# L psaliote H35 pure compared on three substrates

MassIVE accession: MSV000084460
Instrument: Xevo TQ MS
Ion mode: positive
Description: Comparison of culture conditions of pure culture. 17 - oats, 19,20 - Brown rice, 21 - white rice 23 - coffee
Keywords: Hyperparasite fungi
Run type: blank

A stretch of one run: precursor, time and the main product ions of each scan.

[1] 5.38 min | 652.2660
M/Z,Intensity [%]
155.0688,10
194.0458,17
219.0826,16
265.0669,31
300.2977,13
309.0887,71
309.1034,43
310.1069,19
337.2737,11
429.1181,33
473.1456,100
474.1398,10
476.1419,16
489.2665,10
501.1348,13
505.1686,10
529.4457,14
531.2150,17
531.2427,21
532.2181,12
554.2526,39
600.5187,11

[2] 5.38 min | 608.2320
M/Z,Intensity [%]
73.0274,8
73.0455,7
147.0680,12
149.0222,12
265.0696,25
266.0663,8
309.0982,100
310.0927,7
310.1095,14
355.0709,17
363.7423,10
371.1828,7
386.0868,7
429.1002,13
429.1182,49
430.1156,7
437.1421,10
439.1046,16
443.2626,19
465.5564,9
495.2636,10
501.1348,21

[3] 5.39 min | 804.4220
M/Z,Intensity [%]
217.1108,8
245.1018,29
265.0713,19
289.1298,17
290.1318,12
309.0972,33
310.0951,21
345.1615,14
386.3748,8
481.1707,21
521.3147,13
525.1926,18
599.5041,27
621.4892,100
622.4651,15
622.4921,26
623.4844,11
626.1416,13
745.4774,52
746.4681,28
746.5040,10
802.6183,9

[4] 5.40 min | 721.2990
M/Z,Intensity [%]
133.0865,29
239.7528,42
262.9905,20
377.1802,25
443.8855,30
459.1255,23
477.1433,23
517.3445,21
529.9944,43
533.5164,36
535.8678,40
563.3794,21
566.5027,33
599.4999,24
605.4964,24
617.4516,40
640.3520,31
675.1992,24
675.2302,100
682.4822,27
704.6293,30
717.3878,40

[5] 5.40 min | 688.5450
M/Z,Intensity [%]
155.0709,5
163.0140,6
215.1728,7
233.0607,8
265.0732,5
303.1875,7
320.2690,5
335.1694,10
335.2226,18
343.2306,9
351.1453,9
361.2251,10
363.0607,19
379.2464,7
380.2479,8
409.1461,7
425.2439,10
547.4745,100
548.4816,45
549.4741,11
570.5408,6
582.2087,7

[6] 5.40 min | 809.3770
M/Z,Intensity [%]
71.0882,14
139.0377,11
184.0704,25
264.2675,12
306.2909,15
428.2168,10
454.3546,15
471.1805,16
482.6595,12
484.2386,12
502.3253,100
502.4107,18
503.3315,19
521.1547,13
527.2186,16
527.3438,24
599.4714,13
599.5047,15
600.5110,25
602.3582,13
655.1629,19
763.2483,27

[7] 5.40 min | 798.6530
M/Z,Intensity [%]
86.0957,6
125.0049,4
156.0661,3
182.0595,3
184.0720,100
185.0794,8
267.0627,4
341.3110,3
423.1468,4
465.0956,4
502.3152,4
502.3356,4
518.2010,5
569.9897,3
575.9383,3
586.2800,3
599.5201,10
647.0759,5
671.2914,3
675.4199,3
676.7510,4
783.5778,5

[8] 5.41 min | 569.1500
M/Z,Intensity [%]
59.0539,24
137.1267,28
155.0663,24
234.0712,24
265.0650,41
280.1870,24
289.1279,49
307.0056,31
328.7363,35
353.1916,33
354.0497,31
362.0400,25
363.8577,33
409.1626,26
412.2655,24
423.0946,36
437.2091,61
469.1003,44
504.3503,31
529.3434,43
530.3002,100
531.3085,47

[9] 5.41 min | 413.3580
M/Z,Intensity [%]
97.0656,44
117.0535,42
119.0848,23
157.1096,23
186.1367,32
227.1783,24
233.0031,44
244.0933,55
249.0240,39
255.2083,39
284.7884,31
293.9103,23
309.0969,21
333.1819,24
334.1593,46
334.1834,40
335.1657,100
335.1805,50
342.7087,25
375.0316,22
395.3706,76
396.3699,25

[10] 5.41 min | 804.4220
M/Z,Intensity [%]
149.0231,15
155.0671,12
184.0704,19
281.1074,8
289.1240,18
290.1160,11
309.0941,17
335.1716,10
339.9099,15
502.3273,9
525.1912,12
544.2509,10
599.5121,18
600.5044,11
618.5045,10
621.4847,100
622.4820,27
700.9531,9
745.4545,9
745.4863,38
746.4806,22
746.5223,9

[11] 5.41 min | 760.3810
M/Z,Intensity [%]
80.0569,12
111.0398,17
155.0728,12
164.0104,29
184.0759,22
184.0860,22
237.0789,13
245.1024,18
265.0708,42
289.1275,18
309.0994,21
335.1662,21
391.1186,15
391.2990,19
481.1714,80
586.9531,12
599.5005,42
621.4829,100
622.4919,39
650.2501,14
719.4676,52
720.4581,22

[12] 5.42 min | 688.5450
M/Z,Intensity [%]
205.0716,4
245.1122,4
279.2209,5
301.2153,6
303.2007,5
309.0973,7
335.1643,11
335.2166,8
349.9469,7
361.2321,6
379.2387,17
409.1641,4
413.1798,4
413.1947,5
425.2555,4
455.1921,6
456.1952,7
481.1647,5
547.4722,100
548.4752,47
549.4863,9
599.4932,8

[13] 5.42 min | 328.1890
M/Z,Intensity [%]
89.0618,19
100.9576,21
115.9651,41
155.8704,19
172.8634,42
189.8613,43
195.9290,25
204.8546,33
214.0322,43
215.8868,24
217.8629,47
217.8848,90
226.1649,30
245.8651,43
245.8824,86
246.8621,100
247.8873,29
248.8682,20
289.0937,21
290.8595,32
291.0758,37
291.1987,23

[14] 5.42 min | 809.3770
M/Z,Intensity [%]
107.0464,19
184.0707,82
197.0828,17
334.1429,23
366.0717,18
397.2649,24
428.2061,37
458.1919,26
461.2128,20
502.3207,100
503.3403,52
504.3507,17
504.8579,16
599.5078,81
600.4871,25
600.5114,43
630.6175,26
632.6451,20
652.2357,16
682.3232,18
780.3127,27
782.5627,18

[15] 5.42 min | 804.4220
M/Z,Intensity [%]
146.9835,5
155.0679,7
193.0384,7
246.0932,6
265.0706,5
289.1217,6
415.1689,5
468.1542,7
500.3082,5
502.3348,8
521.3083,6
522.3078,5
525.2115,10
526.2018,6
599.5007,19
610.5918,5
621.4825,100
621.5411,5
622.4868,42
745.4704,45
746.4835,21
747.4843,5

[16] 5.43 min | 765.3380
M/Z,Intensity [%]
164.0121,23
194.0457,24
211.0165,65
243.1917,54
251.0838,20
339.0507,26
352.1687,45
359.2964,49
369.8989,26
453.1991,39
466.9069,23
471.1627,37
495.4468,26
583.4608,27
585.4133,25
599.4910,100
600.5073,25
648.1959,52
661.8303,23
676.9433,22
708.4650,38
720.2988,68

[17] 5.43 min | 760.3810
M/Z,Intensity [%]
120.9664,14
155.0665,40
184.0695,17
265.0741,10
266.0714,9
282.1553,9
309.0996,17
335.1671,12
336.1621,11
460.8354,12
461.1979,10
480.1692,9
481.1710,56
502.3397,12
525.1893,16
599.4993,19
619.4616,9
621.4858,100
622.4824,23
719.4393,10
719.4675,27
720.4707,16

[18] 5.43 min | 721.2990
M/Z,Intensity [%]
117.0891,28
171.0426,51
239.1614,65
265.0780,57
280.9587,80
282.2922,40
301.1762,39
383.0098,60
427.9127,36
436.0889,28
436.4336,100
444.7085,26
471.0549,51
483.1753,40
511.5352,29
560.0878,26
560.3118,56
605.2283,46
655.1553,61
675.2341,76
678.3519,28
680.3509,28

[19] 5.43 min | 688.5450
M/Z,Intensity [%]
133.0996,6
181.1189,5
184.0716,5
306.2808,6
309.1809,5
335.1899,5
336.1677,5
338.2728,6
361.2362,6
379.2465,11
409.1485,7
409.1793,5
425.2458,5
425.2645,5
474.1622,6
539.0257,4
547.4703,100
547.6033,6
548.4655,13
548.4851,11
557.7147,4
645.2288,4

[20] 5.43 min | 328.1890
M/Z,Intensity [%]
101.9565,16
156.9902,11
168.8656,9
171.8538,10
172.8620,14
176.8543,13
189.8666,44
201.8834,13
205.8507,9
216.8922,17
217.8615,30
217.8839,100
217.8974,35
219.8875,11
244.8296,9
244.8900,18
245.8564,19
245.8787,50
245.8935,13
246.8592,28
246.8852,28
291.0408,10

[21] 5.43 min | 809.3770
M/Z,Intensity [%]
133.0857,14
184.0634,16
184.0774,19
251.1028,25
275.0547,14
334.1632,12
337.2707,12
440.6700,17
457.4629,14
484.5302,15
500.3097,12
502.3014,26
502.3268,100
503.3187,12
503.3447,25
505.8459,14
522.2321,41
600.5093,34
663.0696,12
697.1624,21
723.3287,27
793.1653,25

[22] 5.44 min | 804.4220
M/Z,Intensity [%]
146.9860,12
149.0237,6
155.0677,20
184.0762,7
245.1002,7
265.0671,17
269.2628,7
289.1264,16
309.0913,6
309.1088,6
599.5074,25
621.4833,100
621.5385,6
622.4862,35
622.5129,15
625.3610,7
745.4615,48
745.4967,17
746.4564,16
746.4899,14
747.4557,9
747.4852,10

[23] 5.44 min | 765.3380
M/Z,Intensity [%]
120.9638,22
150.1362,21
162.0443,23
271.1269,27
337.2043,21
342.3102,22
411.1619,38
421.5078,25
424.1840,24
428.2045,100
488.1772,23
501.3279,29
553.0199,32
591.1445,21
599.4795,20
599.5087,56
600.5045,24
627.8475,22
640.4965,43
647.6328,21
688.7053,29
719.2542,39

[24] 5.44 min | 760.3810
M/Z,Intensity [%]
133.0858,23
172.9995,13
184.0780,17
245.1022,13
265.0707,20
265.0843,13
350.1500,26
409.1485,18
437.1339,16
481.1708,38
485.9376,17
519.0024,16
519.8907,15
576.1887,14
599.5010,64
621.4798,100
622.4732,19
622.4990,25
719.4536,29
719.4907,16
720.4769,35
734.7439,44

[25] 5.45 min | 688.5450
M/Z,Intensity [%]
147.1216,5
155.0725,4
163.0081,5
184.0679,6
204.9890,5
243.1236,10
282.1306,6
305.1958,5
335.1629,10
335.2212,5
337.2705,11
345.2431,7
354.0284,5
361.2325,7
362.2242,5
425.2443,16
432.0798,6
503.1140,5
533.3526,9
547.4677,100
548.4705,32
549.4698,11

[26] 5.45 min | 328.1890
M/Z,Intensity [%]
57.0685,19
159.0775,13
170.1079,14
185.8697,9
189.8660,22
190.8681,19
197.9256,17
201.8885,15
202.8685,22
204.8567,9
205.8508,10
217.8599,25
217.8829,100
218.8847,16
245.8771,85
246.8547,25
246.8755,12
247.8825,23
249.9712,13
286.0337,12
311.1757,16
326.0803,28

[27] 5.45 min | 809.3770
M/Z,Intensity [%]
89.0664,22
187.1048,15
264.2791,15
339.2924,20
360.1577,23
402.2413,16
428.2049,33
484.1265,22
502.3261,100
503.3382,19
504.3567,17
520.2405,17
534.6595,15
599.4987,25
612.6052,17
616.0662,18
630.6151,33
648.6340,23
763.2549,31
779.4297,15
802.1379,23
809.3690,19

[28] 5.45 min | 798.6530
M/Z,Intensity [%]
86.0978,7
87.0024,3
125.0042,5
172.9887,3
184.0731,100
185.0786,5
337.1598,3
339.2853,4
409.1995,6
475.1659,7
504.2048,4
544.1909,5
573.4896,4
576.4282,3
608.5637,4
641.3127,3
662.9736,5
674.4380,4
675.4314,4
704.4850,10
716.0104,3
782.5641,13

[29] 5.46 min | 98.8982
M/Z,Intensity [%]
69.0795,67
73.3070,100
78.3659,90
85.4511,76
87.3362,75
90.6983,89
94.5509,70

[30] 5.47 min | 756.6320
M/Z,Intensity [%]
86.0965,11
124.9980,5
184.0727,100
185.0607,3
185.0746,6
221.0467,2
333.1660,2
334.1648,2
335.1661,10
336.1767,6
361.1863,2
378.1823,2
601.5199,5
742.5928,2

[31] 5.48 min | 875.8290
M/Z,Intensity [%]
246.8106,28
249.0536,31
306.2264,31
323.1209,50
341.2492,27
381.2753,26
445.1458,30
500.3807,31
502.3144,100
503.3282,69
516.1261,35
553.1844,34
593.4481,27
593.4653,41
595.4744,73
597.4745,41
599.5128,26
601.9927,28
646.5537,76
720.6262,26
734.2181,26
800.3334,30

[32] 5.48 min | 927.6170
M/Z,Intensity [%]
239.0024,14
282.9911,50
334.1627,13
335.1764,10
409.1689,10
502.3324,100
503.3305,28
504.3337,11
517.2281,10
568.0040,12
581.5812,11
590.3964,20
601.2435,12
602.2528,14
604.2620,10
613.8314,9
619.2484,41
627.4642,11
716.9666,10
783.2158,10
835.4814,11
836.4810,17

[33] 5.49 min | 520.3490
M/Z,Intensity [%]
104.1099,24
125.0939,25
140.9575,18
177.1121,23
180.9736,27
184.0710,100
195.9410,25
245.0985,24
297.9677,20
335.1593,16
349.0955,14
363.7394,17
427.3575,37
428.2291,18
447.1953,14
479.1987,14
490.2496,16
500.3101,14
502.3239,20
503.1378,15
503.2385,18
520.3514,24

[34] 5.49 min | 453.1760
M/Z,Intensity [%]
149.0232,4
155.0661,6
155.0751,4
175.1577,4
183.1247,6
193.0514,5
194.0538,4
199.1528,4
255.2066,4
285.0918,3
333.1594,6
368.9813,4
395.3640,10
409.1374,7
413.2590,5
413.2783,4
413.3453,7
413.3775,100
414.2690,7
414.3828,38
415.3839,8
453.1708,8

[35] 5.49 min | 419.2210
M/Z,Intensity [%]
111.0875,31
184.0737,23
204.0262,23
228.0363,33
251.0475,30
276.0620,33
293.0604,21
296.0821,40
303.2190,30
307.1129,20
317.2539,22
333.1512,54
335.1652,41
336.1743,44
337.1834,100
338.1846,22
351.1686,57
360.2873,23
377.3591,20
381.1930,32
399.7070,26
419.2194,49

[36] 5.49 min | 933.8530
M/Z,Intensity [%]
119.0827,55
250.1881,89
269.1534,65
273.2180,71
339.1999,56
389.1713,50
393.8047,37
473.9914,38
486.0638,30
508.9215,32
562.0486,33
596.4997,42
599.5037,63
600.4988,79
625.0971,71
625.1406,100
637.4784,57
666.8977,47
693.1512,58
759.2718,38
805.7061,30
914.6934,31

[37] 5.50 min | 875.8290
M/Z,Intensity [%]
81.0695,47
121.1004,26
218.8864,39
246.9045,29
261.2249,35
285.1777,28
301.2866,26
477.3956,33
502.3229,100
521.4283,48
550.1291,27
595.4388,49
595.4753,84
596.4830,82
597.4918,32
599.5034,86
644.3058,39
687.0170,46
700.2391,34
717.8252,27
778.6190,31
787.5531,26

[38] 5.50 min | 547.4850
M/Z,Intensity [%]
81.0714,53
97.1033,27
119.0882,27
137.1305,30
176.1483,26
184.0808,35
196.9775,93
213.1463,31
348.7571,32
441.7704,34
446.5042,36
448.9329,25
460.6613,34
467.2088,41
489.1676,28
503.1532,100
505.8501,56
509.2564,25
509.3162,51
509.3401,33
528.3417,35
547.4909,87

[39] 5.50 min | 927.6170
M/Z,Intensity [%]
184.0772,17
282.9884,100
329.0059,12
335.1647,28
401.0634,12
469.1053,12
502.3287,77
503.3152,23
503.3371,18
503.5659,12
518.1681,18
599.5032,16
601.2450,12
619.2507,21
620.2571,15
629.5463,14
662.5945,13
664.8151,13
741.4197,15
836.4662,17
868.9922,23
885.6641,17

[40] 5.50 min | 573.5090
M/Z,Intensity [%]
81.0676,34
93.0701,100
184.0720,27
245.2288,30
261.2135,60
263.2376,27
265.2495,55
301.0268,40
318.2508,29
330.8739,33
332.1761,27
334.1619,51
345.1584,47
435.5167,58
453.1668,28
461.6874,28
467.0482,38
471.1662,28
490.7753,51
528.2094,43
558.2957,35
571.2017,41

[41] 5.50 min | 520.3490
M/Z,Intensity [%]
104.1073,27
113.0942,12
149.1293,14
166.0600,11
184.0741,100
196.9709,10
288.9713,11
295.0733,9
360.7579,11
393.7046,10
397.1409,10
399.1676,9
422.0508,9
426.9680,10
433.9293,9
438.2572,9
441.3692,10
481.2118,12
482.3691,10
502.3319,9
502.4424,15
504.3325,26

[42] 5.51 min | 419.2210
M/Z,Intensity [%]
147.9829,23
162.9853,18
184.0706,21
185.0138,23
211.1942,19
251.0444,38
291.0409,17
307.1026,17
319.1972,21
333.1449,18
335.1744,40
336.1667,32
337.1768,100
338.1682,25
341.2584,18
342.2136,18
343.2552,19
363.1637,20
363.1828,18
376.3931,31
378.2081,37
383.2659,22

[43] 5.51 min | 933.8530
M/Z,Intensity [%]
291.1418,43
310.1030,35
328.1488,36
377.0926,40
385.2753,43
401.0324,48
413.3762,49
502.3243,40
504.1307,93
563.5389,40
575.5017,40
599.5013,34
625.9979,43
637.4610,100
637.4954,42
637.5657,64
638.4933,65
645.3093,37
651.5726,36
805.5604,45
852.1022,37
917.8152,56

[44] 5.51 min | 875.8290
M/Z,Intensity [%]
215.1482,8
231.1989,11
239.1795,11
335.2472,9
379.2681,8
411.6916,9
469.3503,9
502.3335,22
503.3325,8
521.4398,31
529.6361,11
594.4481,10
595.4737,23
596.4958,9
599.4833,16
599.5103,14
602.4930,8
665.2941,11
685.1609,9
809.8934,9
858.7091,28
874.2800,100

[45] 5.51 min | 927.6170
M/Z,Intensity [%]
184.0710,11
282.9781,27
282.9898,85
334.1175,10
334.1611,19
391.9721,10
457.1187,10
501.3252,11
502.3294,100
503.3207,21
521.3655,11
525.9587,13
583.3931,15
599.4834,15
600.5143,23
619.2364,25
619.2742,29
619.3555,15
648.0898,11
758.2231,18
835.4667,12
836.4769,14

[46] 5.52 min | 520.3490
M/Z,Intensity [%]
184.0744,100
196.9668,13
247.1015,13
305.1615,24
307.1166,14
324.2645,17
335.1580,21
338.1784,31
339.0210,19
339.0750,28
357.1704,54
373.1447,17
380.8123,15
400.1252,21
420.0948,41
438.1525,18
477.2086,16
481.0197,42
482.3771,22
502.3375,16
510.1814,15
511.0960,17

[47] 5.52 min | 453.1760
M/Z,Intensity [%]
81.0686,2
97.0656,5
109.0634,3
155.0707,3
193.0479,2
217.1964,2
237.0659,3
255.2132,2
289.1356,2
319.2025,2
335.1613,2
335.1870,4
336.1696,2
395.3685,8
396.3629,3
409.1463,3
413.2650,3
413.3754,100
414.2694,2
414.3665,5
414.3867,16
453.1790,6

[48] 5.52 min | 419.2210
M/Z,Intensity [%]
184.0750,100
249.0060,54
305.2502,29
307.1171,43
317.1728,37
334.1608,27
335.1689,31
336.1664,55
337.1669,33
337.1826,33
337.1965,31
338.1800,41
340.3183,26
346.1533,73
374.1740,34
375.2272,32
382.2599,30
382.7177,28
389.2031,58
391.0903,31
391.1633,27
401.2585,41

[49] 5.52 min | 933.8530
M/Z,Intensity [%]
243.0575,25
289.0408,33
364.2044,34
365.9646,37
369.9514,29
435.0005,35
532.1209,25
547.4649,29
557.6443,27
589.1865,24
599.4919,45
599.5140,38
605.2599,25
625.4835,48
636.8840,43
637.4752,91
638.4861,34
653.4805,29
654.4746,100
699.3576,30
745.2014,30
747.2198,27

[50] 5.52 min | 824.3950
M/Z,Intensity [%]
147.1239,10
155.0678,10
184.0626,13
193.0441,9
245.1037,8
265.0690,34
267.0747,7
289.1302,20
309.0963,30
429.0966,10
429.1182,26
430.1174,8
473.1437,41
474.1544,7
481.1670,19
482.1733,7
501.1349,55
545.1643,100
546.1575,11
546.1778,18
599.5137,9
717.2380,16

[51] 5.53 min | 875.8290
M/Z,Intensity [%]
200.1518,13
266.2054,7
340.9734,6
371.2591,12
478.0670,11
502.3437,12
503.3253,15
519.4023,6
521.4313,15
573.5035,11
577.2758,6
577.4320,10
593.4674,9
595.4670,17
597.4694,7
597.4999,6
597.6450,9
599.4915,9
600.5059,8
872.5217,12
874.2300,9
874.2797,100

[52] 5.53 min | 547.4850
M/Z,Intensity [%]
93.0724,93
145.1086,47
165.9857,51
211.2030,48
212.9959,63
219.2618,47
242.9895,59
248.0709,52
254.2040,52
290.2029,44
309.0930,100
311.1041,90
337.2816,92
338.1750,49
382.0222,52
393.0078,45
449.0161,57
466.2751,75
471.1526,79
503.1481,51
506.3444,78
512.2652,63

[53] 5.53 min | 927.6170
M/Z,Intensity [%]
155.0698,15
281.1210,10
282.9838,51
282.9976,42
283.9975,12
329.0006,14
333.1483,10
335.1692,22
348.1882,11
369.3004,19
502.3292,100
503.3292,20
504.3341,19
515.6828,12
582.0982,14
599.5044,19
601.5217,19
619.2275,15
619.2678,12
619.4136,18
620.2622,20
647.2372,10

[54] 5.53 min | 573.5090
M/Z,Intensity [%]
81.0681,58
91.0546,61
93.0724,62
113.0954,79
121.0957,78
133.0849,58
237.0787,56
268.9768,52
294.0992,63
328.3475,100
335.1588,56
336.1778,56
349.2235,77
367.1983,56
403.7059,65
427.1006,59
434.7794,85
472.7410,86
474.1229,54
502.4355,59
527.1850,59
559.2852,68

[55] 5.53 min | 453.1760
M/Z,Intensity [%]
97.0650,5
109.0656,4
155.0699,13
173.1351,3
219.9032,2
237.0771,4
283.2430,2
336.1734,3
380.0934,3
395.3629,6
396.3714,3
409.1513,3
413.2584,5
413.2825,4
413.3762,100
414.2665,3
414.3549,5
414.3845,29
453.1749,4

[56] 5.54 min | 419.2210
M/Z,Intensity [%]
89.0541,45
205.0057,61
211.0237,43
240.0961,28
251.0488,66
263.2315,73
287.1712,33
291.0387,32
293.1716,27
307.1150,59
316.0498,96
327.2054,54
333.1665,30
335.1538,46
336.1561,51
336.1736,100
337.1743,49
338.1931,32
364.1747,66
376.7119,48
379.1535,31
379.2504,31

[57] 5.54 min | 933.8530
M/Z,Intensity [%]
133.1055,23
306.2909,26
309.0954,57
317.9469,27
419.1504,36
450.9919,28
494.2612,24
506.4381,24
525.9013,25
526.6498,27
539.5977,32
554.1631,31
588.1652,24
597.7849,98
599.4855,25
602.4972,22
611.1320,27
637.4705,100
645.6205,26
669.8333,38
800.5665,90
852.9601,29

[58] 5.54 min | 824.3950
M/Z,Intensity [%]
149.0210,22
155.0687,19
193.0482,16
221.0439,6
237.0797,6
265.0694,60
267.0850,7
281.1032,12
309.0973,100
310.1005,13
429.1172,31
430.1233,9
473.1452,20
474.1537,7
501.1393,41
502.1416,8
517.1667,8
525.1913,12
545.1622,82
546.1677,19
715.8893,7
717.2296,10

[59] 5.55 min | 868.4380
M/Z,Intensity [%]
133.1028,8
155.0706,36
193.0460,11
265.0711,60
272.0597,10
281.1017,14
282.0147,10
289.1305,7
309.0992,100
310.0996,20
473.1445,17
474.1594,9
480.0713,8
517.1844,7
525.1992,11
540.9531,10
542.1702,8
545.1589,31
545.1868,13
546.1611,18
604.9969,10
761.2720,10

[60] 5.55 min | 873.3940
M/Z,Intensity [%]
113.0615,22
214.8975,26
227.1803,21
243.1488,25
283.2305,21
426.9657,24
433.3353,24
502.3289,100
502.3933,25
503.3226,22
521.4310,31
521.4578,32
549.1793,27
595.4651,61
596.4825,47
599.4703,34
599.5132,77
600.5102,28
618.1967,49
622.2363,22
667.4888,25
804.8998,25
